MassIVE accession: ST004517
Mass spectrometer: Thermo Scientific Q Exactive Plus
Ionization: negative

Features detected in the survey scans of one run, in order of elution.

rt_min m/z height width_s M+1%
10.87 772.4349 1.5e5 3 40
10.88 125.9501 1.8e5 3 -
10.88 329.0668 1.3e5 3 17
10.89 125.9519 3.5e5 2 -
10.89 126.0634 2.1e5 3 -
10.89 1134.0625 1.3e5 2 33
10.89 126.0607 1.0e5 3 -
10.91 795.4764 7.5e5 3 48
10.91 467.2415 2.5e5 7 29
10.92 415.2160 1.7e5 4 22
10.93 555.0932 1.2e5 3 33
10.94 299.0561 1.2e6 4 16
10.94 1147.5398 3.6e5 3 54
10.95 809.4564 3.9e5 3 48
10.95 646.2841 2.4e5 3 70
10.95 390.2134 5.9e5 4 20
10.95 345.2283 3.6e5 3 19
10.95 511.2849 3.4e5 3 32
10.95 395.2050 3.3e5 3 20
10.95 412.2340 1.7e5 3 24
10.95 587.2877 1.0e5 3 37
10.97 572.2534 1.4e5 3 68
10.97 583.3125 1.3e5 3 36
10.98 401.0879 1.4e5 3 21
10.98 551.3344 1.2e5 3 32
10.99 409.2233 3.6e5 3 24
10.99 426.2136 2.1e5 3 22
11.00 649.3958 3.3e5 3 42
11.00 599.2867 1.0e5 4 33
11.01 971.5238 3.3e5 3 57
11.01 934.5199 1.6e5 3 48
11.01 526.2483 1.1e5 4 29
11.02 469.2266 5.9e5 4 27
11.03 426.1960 2.6e5 4 24
11.03 588.2909 2.4e5 6 22
11.03 129.9757 1.1e5 39 -
11.04 1131.5456 3.6e5 3 64
11.06 640.3702 3.8e5 4 38
11.06 283.1188 2.1e5 4 16
11.06 423.2753 1.3e5 4 27
11.07 1119.5813 5.4e5 3 60
11.07 469.2804 2.2e5 2 -
11.09 587.2875 6.8e5 6 -
11.09 606.3282 2.6e5 3 31
11.09 397.2595 1.6e5 4 18
11.09 302.6607 1.3e5 3 35
11.09 467.2415 1.2e5 5 25
11.10 464.1826 6.8e5 3 25
11.10 242.1763 6.0e5 5 13
11.10 378.0467 1.6e5 3 -
11.11 475.2676 6.3e5 4 26
11.11 470.2756 6.0e5 3 27
11.11 492.2966 4.8e5 3 29
11.11 815.5913 4.5e5 3 50
11.11 579.3287 3.3e5 3 33
11.11 443.2567 1.7e5 4 29
11.11 492.2582 1.5e5 4 28
11.12 385.1326 7.0e5 5 21
11.12 551.3048 4.2e5 8 33
11.12 626.3543 2.1e5 4 29
11.12 527.2974 1.9e5 3 35
11.12 89.9395 1.0e5 4 -
11.14 445.1140 7.2e5 4 25
11.14 1103.5483 1.4e5 4 63
11.16 660.2867 1.2e5 3 34
11.16 665.2789 1.1e5 4 34
11.16 1119.5810 8.7e5 3 60
11.17 331.2490 8.0e5 3 19
11.17 731.3856 3.9e5 3 42
11.17 480.2965 2.3e5 2 31
11.17 729.2773 1.9e5 3 44
11.17 509.2753 1.7e5 2 30
11.18 493.2241 3.9e5 4 24
11.19 535.1457 7.1e5 3 24
11.19 767.3729 3.1e5 3 46
11.19 451.2700 1.5e5 3 28
11.20 528.2980 3.8e5 4 29
11.20 553.3384 2.1e5 3 -
11.21 487.2370 8.2e5 4 28
11.21 663.3749 2.0e5 3 43
11.21 494.3122 1.6e5 5 29
11.21 569.3334 1.3e5 4 31
11.22 521.3233 8.1e5 3 33
11.22 125.9491 1.5e5 5 -
11.23 550.2456 8.8e5 5 29
11.23 263.6283 4.2e5 3 33
11.23 126.0630 4.2e5 2 -
11.23 528.7653 3.6e5 2 -
11.23 125.9506 3.4e5 3 -
11.23 531.2640 3.4e5 4 16
11.23 718.3840 3.3e5 3 41
11.23 126.0607 2.0e5 2 -
11.23 1095.5575 1.9e5 2 95
11.23 126.1749 1.5e5 3 -
11.23 496.2742 1.2e5 5 37
11.23 438.1957 1.2e5 3 26
11.25 397.2054 4.6e5 4 24
11.25 461.2393 2.5e5 3 23
11.25 513.3435 2.3e5 3 29
11.25 1131.5445 1.2e5 4 56
11.25 583.2565 1.0e5 3 -
11.26 336.1597 6.3e5 8 40
11.26 481.2442 3.2e5 4 31
11.26 467.2417 2.4e5 3 26
11.27 379.0434 2.6e5 3 20
11.28 395.2438 1.9e5 3 22
11.28 257.1760 1.4e5 3 -
11.28 921.3945 1.0e5 4 65
11.29 405.2645 2.3e5 2 27
11.30 809.4559 1.1e6 2 43
11.30 420.2425 5.4e5 3 21
11.30 547.3865 3.8e5 2 36
11.30 510.2530 1.3e5 4 33
11.30 855.4875 1.2e5 2 49
11.31 462.2860 2.0e5 4 29
11.31 585.2716 1.9e5 2 35
11.31 347.1864 1.8e5 3 23
11.31 257.0821 1.7e5 4 14
11.31 616.3336 1.3e5 2 -
11.31 621.3256 1.1e5 3 37
11.32 718.3839 7.2e5 3 35
11.32 608.3439 3.9e5 3 33
11.32 392.2292 2.3e5 4 20
11.32 957.3392 1.1e5 4 47
11.33 795.4766 3.0e5 3 46
11.33 85.8261 1.1e5 2 -
11.33 363.1653 1.0e5 3 47
11.34 613.3590 7.1e5 3 35
11.34 407.2801 1.8e5 3 26
11.34 453.2858 1.7e5 3 33
11.34 345.1649 1.6e5 3 27
11.34 440.2649 1.3e5 3 21
11.35 469.0751 8.0e5 3 23
11.35 569.3331 7.1e5 2 33
11.35 464.0833 4.8e5 3 25
11.35 486.0654 3.2e5 3 25
11.35 121.0293 2.4e5 12 -
11.35 501.0127 2.1e5 3 27
11.35 803.2061 2.1e5 2 35
11.35 508.0861 1.6e5 3 25
11.35 486.1037 1.1e5 3 22
11.35 825.1887 1.1e5 2 42
11.36 610.3592 7.4e5 4 36
11.36 464.1825 3.5e5 4 26
11.36 499.3276 3.1e5 3 29
11.36 731.3856 1.6e5 3 39
11.36 437.2757 1.2e5 11 24
11.38 496.2737 7.2e5 4 30
11.38 677.3573 2.3e5 4 -
11.39 786.4143 2.3e5 3 48
11.39 957.5433 1.9e5 3 59
11.39 572.3258 1.8e5 3 37
11.41 583.3121 1.8e5 5 28
11.41 825.4524 1.1e5 3 -
11.42 146.9659 8.0e5 12 -
11.42 530.1302 5.8e5 3 28
11.42 567.3173 4.6e5 3 35
11.42 481.0906 4.4e5 3 21
11.42 514.2841 4.2e5 5 35
11.42 605.2980 3.6e5 3 38
11.42 443.1558 2.8e5 4 21
11.42 101.9808 1.9e5 11 -
11.42 327.2177 1.2e5 9 20
11.42 84.0090 1.1e5 10 -
11.43 469.2264 8.9e5 3 26
11.43 187.8610 3.8e5 12 -
11.43 483.3329 2.6e5 3 -
11.43 189.8581 2.4e5 11 -
11.43 160.8420 2.0e5 9 -
11.43 214.8800 2.0e5 7 -
11.43 477.6832 1.5e5 3 -
11.43 956.4111 1.1e5 3 -
11.44 375.1845 1.3e6 5 18
11.44 467.2108 4.9e5 3 27
11.44 985.5030 3.0e5 6 54
11.44 532.2349 1.8e5 3 -
11.44 288.6173 1.2e5 4 -
11.46 356.1757 7.8e5 2 41
11.46 462.2859 3.3e5 5 32
11.46 301.2019 2.8e5 3 19
11.46 1131.5438 1.7e5 2 -
11.46 713.3578 1.3e5 3 -
11.46 673.3548 1.0e6 3 35
11.46 555.3107 6.7e5 2 24
11.46 1121.6413 4.3e5 2 66
11.46 152.5915 2.9e5 3 -
11.46 711.3401 1.9e5 3 36
11.46 97.4400 1.8e5 5 -
11.46 660.8514 1.6e5 3 88
11.46 135.8622 1.4e5 2 -
11.46 560.3077 1.4e5 2 75
11.46 461.2386 1.2e5 3 -
11.46 609.8681 1.2e5 2 -
11.46 152.8422 1.1e5 2 -
11.47 710.2835 4.5e5 3 40
11.47 641.3554 2.9e5 3 31
11.47 135.7508 2.1e5 2 -
11.47 664.2802 1.5e5 3 61
11.48 790.9445 1.5e5 2 94
11.48 717.3560 1.2e5 3 -
11.48 416.2483 1.0e5 3 -
11.49 531.2999 1.3e6 3 -
11.49 465.2495 4.2e5 3 -
11.49 757.2943 3.5e5 3 50
11.49 695.3379 1.5e5 3 -
11.49 362.1572 1.5e5 3 -
11.49 563.2672 1.3e5 3 -
11.50 637.3202 9.2e5 3 -
11.50 1180.7234 5.6e5 3 77
11.50 654.3490 5.2e5 3 -
11.50 496.2734 4.0e5 7 -
11.50 677.3574 2.8e5 3 -
11.50 552.1363 2.2e5 3 -
11.52 337.1773 2.5e5 5 -
11.52 197.8079 1.4e5 11 -
11.52 1109.6776 1.1e6 3 61
11.52 566.2766 7.7e5 3 29
11.52 1034.6817 7.3e5 4 78
11.52 489.1408 6.2e5 4 24
11.52 97.4401 5.2e5 2 -
11.52 124.5736 3.9e5 3 -
11.52 598.2149 3.9e5 2 -
11.52 487.2551 2.5e5 5 32
11.52 124.8245 1.1e5 3 -
11.54 107.0691 1.3e6 2 -
11.54 107.1806 7.2e5 3 -
11.54 1075.6893 6.7e5 3 75
11.54 116.0766 3.8e5 3 -
11.54 549.3187 2.8e5 4 -
11.54 986.6239 2.6e5 2 -
11.54 107.0674 2.4e5 4 -
11.54 985.6187 2.2e5 3 -
11.54 425.2001 2.0e5 3 -
11.54 497.9291 1.9e5 3 -
11.54 513.3428 1.8e5 5 -
11.54 103.2912 1.7e5 2 -
11.55 947.6400 1.3e6 3 54
11.55 527.2979 1.2e6 4 34
11.55 532.2879 9.6e5 5 29
11.55 420.2430 8.4e5 3 27
11.55 440.2108 5.5e5 3 30
11.55 564.2257 4.6e5 4 42
11.55 951.6301 3.8e5 3 77
11.55 497.2773 1.1e5 7 -
11.56 715.3907 1.3e6 3 -
11.56 511.3025 1.3e6 3 27
11.56 898.6756 1.2e6 3 -
11.56 516.2941 6.6e5 2 -
11.56 969.5081 3.8e5 3 53
11.56 533.3234 3.7e5 2 -
11.56 548.2322 2.8e5 2 -
11.56 627.3753 2.6e5 3 33
11.56 298.1447 1.9e5 3 -
11.56 128.0354 1.6e5 395 -
11.56 594.2375 1.5e5 2 -
11.56 935.6514 1.3e5 2 -
11.56 484.2833 1.2e5 2 -
11.56 412.2154 1.1e5 2 -
11.58 459.0934 1.1e6 3 24
11.58 533.1663 6.2e5 3 27
11.58 480.2784 5.7e5 3 -
11.58 793.4603 2.6e5 3 44
11.58 336.1596 2.4e5 6 -
11.58 124.1746 1.3e5 2 -
11.59 503.1193 8.5e5 3 28
11.59 452.3020 2.7e5 3 -
11.60 551.3045 1.3e6 3 35
11.60 400.2702 2.8e5 3 -
11.60 481.3165 2.5e5 3 31
11.60 417.2611 1.8e5 2 -
11.61 327.2177 2.5e5 5 24
11.61 162.8390 2.4e5 11 -
11.61 393.2283 2.1e5 3 -
11.61 229.1444 2.0e5 3 -
11.61 593.1509 1.8e5 3 -
11.61 549.1249 1.6e5 3 24
11.61 301.1557 1.5e5 3 -
11.61 803.3722 1.2e5 3 -
11.63 577.1923 6.0e5 3 30
11.63 189.8580 4.2e5 7 -
11.63 442.2807 1.9e5 6 30
11.63 716.3282 1.5e5 3 -
11.63 497.3487 1.5e5 3 42
11.63 343.0458 1.4e5 3 -
11.64 711.3414 1.3e6 3 39
11.64 187.8610 6.6e5 7 -
11.64 214.8800 3.7e5 7 -
11.64 160.8419 2.7e5 11 -
11.64 216.8769 1.2e5 6 -
11.64 389.1611 1.2e5 4 51
11.64 640.1877 1.2e5 3 -
11.64 141.8680 1.1e5 11 -
11.65 475.2675 1.7e5 4 -
11.66 624.3384 9.3e5 3 35
11.66 547.1456 6.9e5 4 26
11.66 621.2185 4.1e5 4 31
11.66 107.9447 2.4e5 3 -
11.66 513.2890 1.5e5 4 -
11.68 307.1187 4.1e5 4 18
11.68 955.5274 3.2e5 3 47
11.68 513.3432 3.0e5 4 30
11.68 553.3206 2.7e5 4 32
11.68 993.5060 2.4e5 4 52
11.68 373.1785 2.4e5 4 18
11.68 108.0571 2.4e5 3 -
11.68 637.1772 1.8e5 6 29
11.68 972.0250 1.7e5 3 -
11.68 677.3575 1.5e5 3 -
11.68 675.3418 1.5e5 5 38
11.68 328.1621 1.4e5 4 39
11.68 108.0550 1.1e5 3 -
11.68 684.2140 1.0e5 3 -
11.68 423.2752 5.1e5 3 23
11.68 107.9457 4.3e5 3 -
11.68 589.3031 1.7e5 4 33
11.69 591.1720 7.2e5 3 30
11.69 347.1865 7.0e5 3 21
11.69 665.2451 4.2e5 3 37
11.69 337.1677 1.8e5 3 33
11.69 741.3128 1.6e5 3 42
11.69 791.4580 1.5e5 4 43
11.71 393.2649 6.8e5 3 25
11.71 627.3749 5.6e5 6 36
11.71 647.3803 2.2e5 3 43
11.71 681.2036 2.0e5 5 34
11.71 489.2708 1.9e5 3 -
11.71 439.2698 1.8e5 3 -
11.71 728.2410 1.3e5 2 -
11.72 554.3157 6.2e5 3 34
11.72 400.2706 3.4e5 3 20
11.72 709.2715 2.5e5 3 40
11.72 417.2610 2.4e5 3 -
11.72 481.3171 2.2e5 4 30
11.72 257.1762 2.0e5 3 -
11.73 453.2859 1.2e6 4 28
11.73 941.5116 1.2e6 3 52
11.73 635.1982 6.7e5 3 34
11.73 469.2444 2.0e5 3 52
11.73 497.3488 1.6e5 3 38
11.73 478.3176 1.2e5 3 -
11.73 772.2900 1.1e5 3 35
11.74 753.3194 2.3e5 3 39
11.74 725.2297 2.2e5 5 33
11.74 399.2211 1.1e5 2 -
11.76 799.3258 1.2e6 4 41
11.76 190.9285 9.5e5 24 -
11.76 146.9386 5.6e5 21 -
11.76 797.3468 1.9e5 4 49
11.76 185.9496 1.2e5 17 -
11.76 207.9187 1.1e5 16 -
11.76 679.2241 5.6e5 4 38
11.76 769.2777 1.9e5 4 43
11.76 221.0820 1.6e5 4 -
11.76 341.1970 1.0e5 4 -
11.78 843.3777 1.0e6 4 43
11.78 531.2998 7.8e5 4 30
11.78 342.1744 7.6e5 3 18
11.78 1003.5506 5.8e5 3 56
11.78 289.0706 4.5e5 3 -
11.78 413.2003 1.9e5 4 -
11.78 841.3987 1.6e5 4 -
11.78 565.2839 1.2e5 4 -
11.78 1001.5349 1.0e5 2 -
11.79 887.4067 8.2e5 4 47
11.79 809.4563 5.3e5 3 48
11.79 723.2504 4.6e5 4 38
11.79 427.2161 1.9e5 3 -
11.79 813.3047 1.7e5 4 39
11.79 327.2178 1.6e5 8 24
11.79 529.2843 1.4e5 3 26
11.79 885.4280 1.2e5 3 -
11.80 931.4355 7.4e5 3 49
11.80 767.2991 3.9e5 4 40
11.80 677.3573 1.6e5 6 32
11.80 857.3566 1.6e5 4 50
11.80 927.5491 1.4e5 4 48
11.82 975.4456 5.8e5 3 56
11.82 1019.4735 4.9e5 4 55
11.82 811.3265 3.0e5 4 40
11.82 524.3418 2.9e5 3 28
11.82 473.2521 2.0e5 5 33
11.82 109.7270 2.0e5 3 -
11.82 104.6151 1.6e5 3 -
11.82 807.4408 1.6e5 3 42
11.82 1009.5384 1.5e5 3 52
11.82 1026.5702 1.4e5 3 -
11.82 536.2689 1.4e5 3 24
11.82 551.1952 1.2e5 3 -
11.82 401.1276 1.1e5 3 -
11.82 901.3842 1.1e5 5 55
11.83 1063.5011 3.7e5 5 53
11.85 1107.5081 2.6e5 5 57
11.85 855.3785 2.3e5 4 39
11.85 469.2265 2.0e5 4 -
11.85 483.3327 1.2e5 2 -
11.85 505.1352 1.2e5 3 -
11.85 512.2685 1.3e6 3 30
11.85 489.2704 6.1e5 3 27
11.85 380.1901 5.1e5 3 23
11.85 315.0639 4.8e5 4 13
